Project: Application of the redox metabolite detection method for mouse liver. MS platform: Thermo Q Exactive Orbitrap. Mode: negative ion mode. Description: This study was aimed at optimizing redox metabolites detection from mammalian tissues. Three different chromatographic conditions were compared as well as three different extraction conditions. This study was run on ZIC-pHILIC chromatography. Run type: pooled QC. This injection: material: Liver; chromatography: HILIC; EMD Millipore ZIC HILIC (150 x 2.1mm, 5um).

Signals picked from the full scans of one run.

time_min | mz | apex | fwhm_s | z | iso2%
2.88 | 98.001 | 4.1e4 | 15 | - | -
2.88 | 125.024 | 3.0e4 | 57 | - | -
2.88 | 172.991 | 2.8e4 | 9 | - | -
2.88 | 130.051 | 2.6e4 | 8 | - | -
2.90 | 246.992 | 5.5e4 | 8 | - | -
2.91 | 430.109 | 7.1e4 | 21 | 1 | -
2.91 | 417.119 | 3.7e4 | 21 | - | -
2.91 | 201.113 | 3.5e4 | 17 | - | -
2.91 | 96.999 | 3.4e4 | 20 | - | -
2.91 | 175.025 | 3.4e4 | 48 | - | -
2.91 | 162.960 | 3.0e4 | 18 | - | -
2.91 | 206.950 | 2.9e4 | 33 | - | -
2.91 | 204.051 | 2.9e4 | 14 | - | -
2.91 | 148.988 | 2.8e4 | 11 | - | -
2.93 | 188.093 | 1.2e5 | 18 | - | -
2.93 | 114.936 | 9.5e4 | 8 | - | -
2.93 | 296.617 | 9.3e4 | 38 | - | -
2.93 | 220.019 | 3.4e4 | 14 | - | -
2.93 | 93.019 | 3.1e4 | 14 | - | -
2.93 | 223.134 | 3.0e4 | 9 | - | -
2.93 | 179.056 | 2.7e4 | 12 | - | -
2.96 | 180.988 | 3.5e5 | 72 | - | -
2.96 | 89.024 | 2.7e5 | 91 | - | -
2.96 | 150.002 | 1.3e5 | 72 | - | -
2.96 | 228.010 | 8.4e4 | 15 | - | -
2.96 | 156.067 | 8.4e4 | 18 | - | -
2.96 | 194.906 | 4.6e4 | 6 | - | -
2.96 | 125.900 | 4.3e4 | 12 | - | -
2.96 | 142.051 | 3.6e4 | 21 | - | -
2.96 | 103.040 | 3.5e4 | 43 | - | -
2.96 | 154.947 | 3.5e4 | 39 | - | -
2.96 | 123.056 | 3.1e4 | 36 | - | -
2.96 | 454.318 | 2.8e4 | 42 | - | -
2.96 | 151.076 | 2.8e4 | 28 | - | -
2.96 | 232.925 | 2.8e4 | 11 | - | -
2.96 | 211.134 | 2.5e4 | 21 | - | -
2.98 | 190.054 | 2.2e5 | 15 | - | -
2.98 | 178.051 | 1.3e5 | 15 | - | -
2.98 | 144.030 | 8.9e4 | 20 | - | -
2.98 | 84.009 | 8.2e4 | 57 | - | -
2.98 | 322.907 | 5.7e4 | 5 | - | -
2.98 | 126.976 | 3.6e4 | 30 | - | -
2.98 | 133.994 | 3.2e4 | 29 | - | -
2.98 | 115.004 | 2.7e4 | 32 | - | -
3.01 | 165.992 | 3.0e4 | 40 | - | -
3.01 | 148.023 | 2.9e4 | 24 | - | -
3.03 | 100.986 | 2.3e5 | 207 | - | -
3.03 | 96.977 | 1.1e5 | 112 | - | -
3.03 | 116.934 | 7.9e4 | 18 | - | -
3.03 | 140.978 | 5.3e4 | 55 | - | -
3.03 | 319.140 | 4.9e4 | 15 | - | -
3.03 | 114.020 | 3.2e4 | 45 | - | -
3.03 | 212.835 | 2.7e4 | 11 | - | -
3.03 | 219.969 | 2.6e4 | 12 | - | -
3.06 | 130.931 | 9.2e4 | 17 | - | -
3.06 | 154.943 | 8.9e4 | 17 | - | -
3.06 | 107.934 | 8.3e4 | 15 | - | -
3.06 | 381.970 | 7.3e4 | 17 | - | -
3.06 | 174.041 | 7.3e4 | 17 | - | -
3.06 | 194.869 | 4.8e4 | 14 | - | -
3.06 | 165.997 | 4.6e4 | 60 | - | -
3.06 | 196.867 | 4.5e4 | 12 | - | -
3.06 | 122.033 | 3.6e4 | 30 | - | -
3.06 | 306.964 | 2.7e4 | 17 | - | -
3.06 | 157.051 | 2.5e4 | 49 | - | -
3.08 | 147.020 | 2.9e5 | 64 | - | -
3.08 | 161.989 | 1.8e5 | 69 | - | -
3.08 | 105.936 | 1.6e5 | 17 | - | -
3.08 | 123.902 | 1.3e5 | 24 | - | -
3.08 | 307.960 | 1.3e5 | 41 | - | -
3.08 | 195.004 | 8.6e4 | 72 | - | -
3.08 | 468.953 | 6.1e4 | 30 | - | -
3.08 | 132.929 | 4.0e4 | 18 | - | -
3.08 | 162.960 | 3.8e4 | 18 | - | -
3.08 | 156.941 | 3.5e4 | 33 | - | -
3.08 | 221.182 | 3.3e4 | 9 | - | -
3.08 | 132.868 | 3.2e4 | 14 | - | -
3.08 | 163.908 | 3.2e4 | 18 | - | -
3.08 | 180.034 | 2.9e4 | 11 | - | -
3.08 | 184.968 | 2.5e4 | 36 | - | -
3.11 | 122.995 | 7.0e4 | 69 | - | -
3.11 | 87.009 | 6.4e4 | 201 | - | -
3.11 | 171.066 | 5.3e4 | 81 | - | -
3.11 | 245.093 | 5.1e4 | 9 | - | -
3.11 | 244.906 | 3.3e4 | 26 | - | -
3.11 | 205.035 | 2.9e4 | 32 | - | -
3.11 | 221.801 | 2.7e4 | 6 | - | -
3.13 | 204.913 | 8.0e4 | 48 | - | -
3.13 | 269.080 | 6.9e4 | 27 | - | -
3.13 | 122.968 | 6.8e4 | 60 | - | -
3.13 | 158.010 | 4.3e4 | 12 | - | -
3.13 | 125.900 | 3.9e4 | 12 | - | -
3.13 | 138.942 | 3.5e4 | 57 | - | -
3.13 | 133.994 | 3.0e4 | 16 | - | -
3.13 | 321.965 | 2.7e4 | 13 | - | -
3.13 | 121.983 | 2.7e4 | 21 | - | -
3.16 | 178.999 | 4.4e4 | 18 | - | -
3.16 | 186.114 | 3.0e4 | 16 | - | -
3.18 | 259.046 | 3.4e4 | 15 | - | -
3.18 | 284.956 | 3.1e4 | 32 | - | -
3.18 | 163.077 | 2.6e4 | 7 | - | -
3.18 | 238.128 | 2.6e4 | 27 | - | -
3.21 | 215.020 | 1.8e5 | 13 | - | -
3.21 | 208.046 | 7.7e4 | 18 | - | -
3.21 | 167.989 | 4.5e4 | 13 | - | -
3.21 | 396.948 | 3.6e4 | 29 | - | -
3.21 | 153.092 | 3.5e4 | 12 | - | -
3.21 | 93.019 | 3.4e4 | 6 | - | -
3.21 | 381.230 | 3.2e4 | 30 | - | -
3.21 | 107.050 | 3.0e4 | 22 | - | -
3.23 | 99.009 | 1.4e5 | 25 | - | -
3.23 | 274.984 | 1.4e5 | 15 | - | -
3.23 | 152.983 | 6.4e4 | 15 | - | -
3.23 | 448.966 | 6.4e4 | 38 | - | -
3.23 | 188.939 | 5.7e4 | 54 | - | -
3.23 | 198.954 | 5.3e4 | 61 | - | -
3.23 | 178.984 | 4.5e4 | 9 | - | -
3.23 | 194.082 | 3.9e4 | 10 | - | -
3.23 | 143.035 | 3.1e4 | 13 | - | -
3.26 | 319.970 | 2.9e5 | 15 | 1 | -
3.26 | 111.009 | 1.2e5 | 30 | - | -
3.26 | 417.097 | 5.4e4 | 19 | - | -
3.26 | 146.028 | 4.5e4 | 15 | - | -
3.26 | 201.124 | 4.5e4 | 21 | - | -
3.26 | 113.061 | 3.8e4 | 33 | - | -
3.26 | 170.028 | 3.7e4 | 7 | - | -
3.26 | 115.004 | 2.9e4 | 7 | - | -
3.26 | 322.980 | 2.9e4 | 12 | - | -
3.26 | 105.056 | 2.7e4 | 15 | - | -
3.28 | 404.193 | 9.3e4 | 19 | - | -
3.28 | 415.100 | 1.5e5 | 18 | - | -
3.28 | 327.073 | 5.6e4 | 12 | - | -
3.28 | 396.086 | 4.0e4 | 13 | - | -
3.28 | 150.986 | 3.8e4 | 18 | - | -
3.28 | 149.010 | 2.9e4 | 11 | - | -
3.28 | 137.024 | 2.8e4 | 26 | - | -
3.28 | 188.002 | 2.8e4 | 7 | - | -
3.30 | 298.157 | 3.1e4 | 18 | - | -
3.31 | 416.093 | 2.1e5 | 23 | - | -
3.31 | 396.999 | 7.1e4 | 21 | - | -
3.31 | 367.971 | 6.7e4 | 13 | - | -
3.31 | 176.039 | 5.4e4 | 12 | - | -
3.31 | 179.000 | 5.2e4 | 18 | - | -
3.31 | 120.009 | 4.8e4 | 67 | - | -
3.31 | 154.947 | 3.5e4 | 9 | - | -
3.31 | 103.999 | 3.4e4 | 9 | - | -
3.31 | 251.104 | 3.0e4 | 9 | - | -
3.31 | 111.045 | 2.8e4 | 16 | - | -
3.33 | 129.019 | 1.6e5 | 42 | - | -
3.33 | 248.079 | 1.4e5 | 15 | - | -
3.33 | 124.991 | 1.0e5 | 15 | - | -
3.33 | 131.035 | 6.1e4 | 28 | - | -
3.33 | 167.994 | 5.8e4 | 16 | - | -
3.33 | 191.020 | 4.8e4 | 16 | - | -
3.33 | 228.932 | 4.4e4 | 27 | - | -
3.33 | 220.147 | 4.1e4 | 5 | - | -
3.33 | 74.025 | 3.8e4 | 13 | - | -
3.33 | 93.019 | 3.4e4 | 11 | - | -
3.36 | 170.010 | 1.4e5 | 15 | - | -
3.36 | 151.051 | 6.7e4 | 13 | - | -
3.36 | 464.893 | 3.9e4 | 13 | - | -
3.36 | 127.040 | 3.3e4 | 26 | - | -
3.38 | 488.912 | 6.9e4 | 11 | - | -
3.38 | 375.940 | 4.3e4 | 11 | - | -
3.38 | 188.020 | 3.8e4 | 9 | - | -
3.38 | 95.014 | 3.3e4 | 18 | - | -
3.38 | 165.992 | 3.3e4 | 15 | - | -
3.38 | 93.019 | 3.1e4 | 6 | - | -
3.38 | 72.970 | 2.9e4 | 6 | - | -
3.40 | 448.919 | 2.1e5 | 12 | 1 | 13
3.41 | 142.963 | 2.1e5 | 16 | - | -
3.41 | 382.948 | 2.0e5 | 16 | 1 | 12
3.41 | 291.957 | 1.3e5 | 18 | - | -
3.41 | 170.958 | 1.0e5 | 13 | - | -
3.41 | 114.968 | 9.6e4 | 13 | - | -
3.41 | 261.959 | 6.2e4 | 12 | - | -
3.41 | 404.929 | 5.6e4 | 9 | - | -
3.41 | 876.869 | 5.1e4 | 6 | - | -
3.41 | 526.863 | 4.2e4 | 6 | - | -
3.41 | 141.955 | 3.6e4 | 11 | - | -
3.41 | 231.077 | 2.7e4 | 5 | - | -
3.41 | 234.158 | 2.6e4 | 13 | - | -
3.43 | 289.954 | 1.8e5 | 18 | - | -
3.43 | 123.009 | 2.0e5 | 18 | - | -
3.43 | 194.011 | 1.5e5 | 73 | - | -
3.43 | 430.928 | 1.2e5 | 15 | 1 | -
3.43 | 268.046 | 1.1e5 | 10 | 1 | -
3.43 | 212.020 | 5.4e4 | 6 | - | -
3.43 | 139.077 | 5.2e4 | 13 | - | -
3.43 | 153.007 | 4.8e4 | 12 | - | -
3.43 | 139.963 | 4.6e4 | 11 | - | -
3.43 | 113.960 | 4.0e4 | 9 | - | -
3.43 | 106.736 | 3.9e4 | 12 | - | -
3.46 | 136.004 | 1.8e5 | 18 | - | -
3.46 | 139.989 | 1.7e5 | 4 | - | -
3.46 | 844.897 | 9.5e4 | 9 | - | -
3.46 | 340.953 | 7.7e4 | 15 | - | -
3.46 | 142.051 | 7.4e4 | 13 | - | -
3.46 | 520.963 | 6.3e4 | 4 | - | -
3.46 | 155.963 | 4.5e4 | 7 | - | -
